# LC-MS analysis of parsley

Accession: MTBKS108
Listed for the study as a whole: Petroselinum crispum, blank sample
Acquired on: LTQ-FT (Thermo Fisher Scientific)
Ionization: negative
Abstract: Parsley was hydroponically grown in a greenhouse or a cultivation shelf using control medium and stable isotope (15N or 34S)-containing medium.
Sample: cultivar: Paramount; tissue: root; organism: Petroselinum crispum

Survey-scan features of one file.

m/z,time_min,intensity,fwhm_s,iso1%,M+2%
564.3307,82.90,3.7e4,32,-,-
883.5106,82.90,2.3e4,16,48,12
444.9727,82.94,4.6e4,39,8,-
582.3178,82.94,1.2e4,34,25,-
747.4071,82.94,1.1e4,32,44,-
711.2584,82.97,2.1e4,12,26,-
649.3615,82.97,2.0e4,34,39,-
593.2732,82.97,1.9e4,34,25,8
885.5266,83.06,2.1e4,20,54,13
824.3946,83.06,1.8e4,17,-,-
555.2991,83.06,1.3e4,37,30,-
501.1553,83.48,3.4e4,18,33,4
518.3251,83.66,1.2e4,26,29,-
527.3121,83.96,2.4e4,28,28,3
433.2360,84.00,1.1e4,28,25,-
975.5486,84.20,1.1e4,22,57,-
452.2782,84.25,1.1e4,23,24,-
907.5581,84.29,3.3e4,18,47,11
623.1918,84.33,4.5e4,18,37,6
973.6055,84.50,1.4e4,20,45,14
391.2386,84.63,2.7e4,22,21,-
1085.6585,84.75,4.1e4,23,53,21
564.3306,84.75,1.9e4,33,-,-
505.3067,84.79,2.9e4,33,24,-
1249.4113,84.96,1.7e4,20,72,36
479.2910,85.05,1.8e4,28,26,-
406.2131,85.13,1.5e4,13,29,-
388.2259,85.21,1.7e4,23,14,4
379.1942,85.25,2.8e4,23,22,26
529.3020,85.25,1.5e4,20,29,-
1249.4121,85.51,1.6e4,21,80,27
551.2994,85.60,6.2e4,25,23,26
515.3227,85.60,5.8e4,20,24,2
578.3182,85.60,2.0e4,25,24,-
645.3621,85.64,2.9e4,23,28,5
1077.6598,85.64,2.2e4,18,69,25
804.5057,86.59,4.7e4,27,40,9
1088.7964,86.59,3.0e4,15,78,34
854.4882,86.59,1.6e4,32,60,-
625.3437,86.59,1.3e4,22,39,-
763.4212,86.67,1.2e4,17,46,-
1042.4462,86.75,3.3e4,27,-,-
453.2708,86.75,2.1e4,29,-,-
181.0712,86.75,1.6e4,156,-,-
1065.4261,86.75,1.3e4,22,67,-
391.2884,86.75,1.2e4,27,23,-
685.4806,86.79,1.8e4,37,-,-
421.2626,86.79,1.5e4,32,23,-
570.1984,86.79,1.4e4,32,-,-
181.0719,86.83,1.5e4,216,-,-
962.2557,86.83,1.1e4,49,-,-
373.2148,86.99,1.3e4,17,19,-
579.2576,87.03,2.7e4,25,30,-
609.2128,87.19,1.4e4,17,38,-
485.1946,87.23,4.7e4,22,-,-
487.1917,87.23,1.4e4,22,31,-
512.2136,87.23,1.2e4,20,30,-
747.3885,87.53,1.2e4,20,49,11
175.0243,87.57,3.4e4,10,-,-
547.2318,87.65,3.7e4,32,26,-
399.1814,87.69,3.5e4,24,24,-
175.0250,87.69,3.3e4,15,8,-
339.1602,87.69,3.1e4,24,23,-
481.1852,87.69,3.0e4,27,22,-
175.0243,87.73,4.4e4,15,6,-
888.3020,87.77,2.5e4,24,54,13
343.2043,89.12,1.9e4,21,29,-
869.3596,89.21,1.4e4,21,55,17
823.3538,89.25,1.3e4,19,48,12
453.1684,89.60,5.4e4,20,25,27
417.1918,89.64,2.2e4,18,21,-
480.1874,89.64,1.7e4,20,25,6
835.3904,89.64,1.6e4,15,45,14
789.3976,89.77,5.4e4,21,43,14
537.3278,89.81,5.6e4,23,26,4
371.1992,89.81,4.9e4,21,21,-
505.3066,89.94,1.5e4,29,24,-
804.5057,90.16,1.2e4,18,54,-
1088.7967,90.16,1.2e4,16,82,40
809.3962,90.25,2.2e4,18,51,12
839.4069,90.99,1.4e4,18,46,13
430.9733,91.60,6.6e4,50,8,-
563.3434,91.99,4.7e4,24,27,4
1078.7681,92.17,1.2e4,39,77,-
804.5054,92.21,2.2e4,29,43,-
1088.7968,92.21,2.1e4,26,79,30
694.9559,92.34,1.2e4,131,-,-
1088.7970,93.47,1.8e4,10,75,27
804.5060,93.47,1.8e4,10,47,-
871.3758,93.56,3.0e4,18,46,13
825.3699,93.56,2.6e4,21,47,12
1037.6586,93.65,1.4e4,50,49,16
567.3431,94.22,6.6e4,66,25,4
1088.7967,94.34,2.4e4,10,82,37
804.5058,94.34,2.3e4,10,39,-
1078.7682,94.34,1.4e4,10,-,-
1088.7970,94.83,2.2e4,11,85,34
804.5060,94.83,2.0e4,13,47,15
521.3121,94.92,1.3e4,18,36,-
1088.7968,95.18,4.8e4,11,77,28
804.5060,95.18,3.9e4,11,47,12
794.4769,95.18,1.1e4,11,-,-
854.4880,95.40,1.5e4,13,-,-
565.3535,95.44,1.4e4,21,43,7
1079.7713,95.76,1.6e4,11,-,-
613.2805,95.84,1.1e4,19,41,-
1078.7682,96.37,1.8e4,11,-,-
326.2250,96.68,4.3e4,31,23,3
1086.7422,96.68,1.6e4,10,79,29
570.1986,96.68,1.1e4,10,-,-
271.2278,96.72,1.5e4,23,18,-
471.2752,97.19,1.4e4,21,31,-
271.2278,97.28,1.7e4,31,18,-
371.0991,97.32,5.3e4,47,16,9
1088.7967,97.54,5.7e4,11,79,28
804.5058,97.54,4.1e4,11,46,12
1079.7712,97.54,2.1e4,13,-,-
794.4771,97.54,1.4e4,13,-,-
1078.7686,98.52,2.8e4,29,72,46
794.4776,98.52,1.6e4,19,46,-
784.4483,98.52,1.1e4,21,43,55
854.4882,98.83,3.3e4,18,49,-
570.1985,98.83,1.9e4,18,-,-
836.4778,98.83,1.3e4,21,-,-
661.3639,99.13,2.6e4,20,46,11
297.2434,99.13,1.3e4,46,21,-
407.2653,99.17,2.9e4,28,17,5
595.2889,99.17,1.3e4,182,36,-
454.2742,99.17,1.3e4,18,11,-
471.2752,99.17,1.2e4,23,34,-
505.3750,99.17,1.1e4,28,28,-
449.3124,99.21,1.4e4,30,27,-
340.2407,99.42,3.0e4,23,29,-
854.4886,99.42,2.7e4,34,56,11
1079.7723,100.03,1.2e4,73,-,-
583.3640,100.16,2.6e4,15,34,-
1078.7694,100.16,1.5e4,155,-,-
454.2741,100.24,1.6e4,18,-,-
516.2219,100.24,1.2e4,145,18,-
271.2277,100.53,3.1e4,10,26,-
454.2741,100.57,1.6e4,26,10,-
271.2279,100.61,6.1e4,17,14,-
679.5006,100.61,1.6e4,16,43,-
444.2450,100.73,1.1e4,14,-,-
653.4268,100.80,3.5e4,14,35,6
397.2547,100.88,1.7e4,223,-,-
454.2743,100.96,2.0e4,19,-,-
549.3437,100.96,1.5e4,12,32,-
565.3536,101.04,6.0e4,17,33,6
555.3249,101.04,2.2e4,15,31,28
454.2738,101.12,1.8e4,17,16,-
297.2435,101.21,1.4e4,35,20,-
532.3197,101.41,1.8e4,15,22,-
794.4776,101.49,1.1e4,152,-,-
454.2743,101.62,2.1e4,32,-,-
685.4813,101.78,2.5e4,384,-,-
809.3968,101.82,3.1e4,22,44,14
315.2541,101.99,5.0e4,35,16,-
723.5269,101.99,3.4e4,32,37,9
454.2742,102.16,2.5e4,35,-,-
537.3054,102.24,2.2e4,175,-,-
655.4430,102.44,1.3e4,20,34,-
687.5785,102.57,1.3e4,194,41,-
583.3526,102.61,1.8e4,250,26,-
444.2456,102.65,1.3e4,42,-,-
407.2836,102.65,1.2e4,72,-,-
299.2592,102.69,4.5e4,67,18,-
454.2744,102.69,3.1e4,22,-,-
707.5322,102.77,3.7e4,55,35,-
444.2453,102.81,1.3e4,10,-,-
444.2455,102.94,1.5e4,20,11,43
439.2837,102.98,3.2e4,236,-,-
565.3540,102.98,1.3e4,10,38,-
635.4169,103.03,1.1e4,18,-,-
517.2613,103.28,1.3e4,283,-,-
505.3753,103.36,1.6e4,209,-,-
475.3068,103.36,1.2e4,15,30,-
621.4009,103.49,3.4e4,18,32,6
635.4168,103.49,3.2e4,18,42,8
454.2746,103.58,2.6e4,56,-,-
470.2614,103.70,1.7e4,79,-,-
573.3239,103.88,2.9e4,223,21,-
623.3721,104.31,5.6e4,18,31,26
551.2939,104.31,3.4e4,13,31,27
561.3227,104.31,1.9e4,13,35,-
1221.8084,104.31,1.6e4,16,78,31
1211.7792,104.31,1.1e4,16,78,42
471.3120,104.35,1.2e4,16,25,-
553.3096,104.40,1.8e4,13,41,34
613.3515,104.40,1.3e4,13,32,22
575.3210,104.53,1.1e4,199,22,-
677.5499,104.70,1.3e4,144,42,39
495.3465,104.75,2.4e4,226,-,-
441.2631,104.79,1.1e4,191,21,-
441.2808,104.92,1.2e4,257,-,-
575.1431,105.24,4.0e4,9,-,-
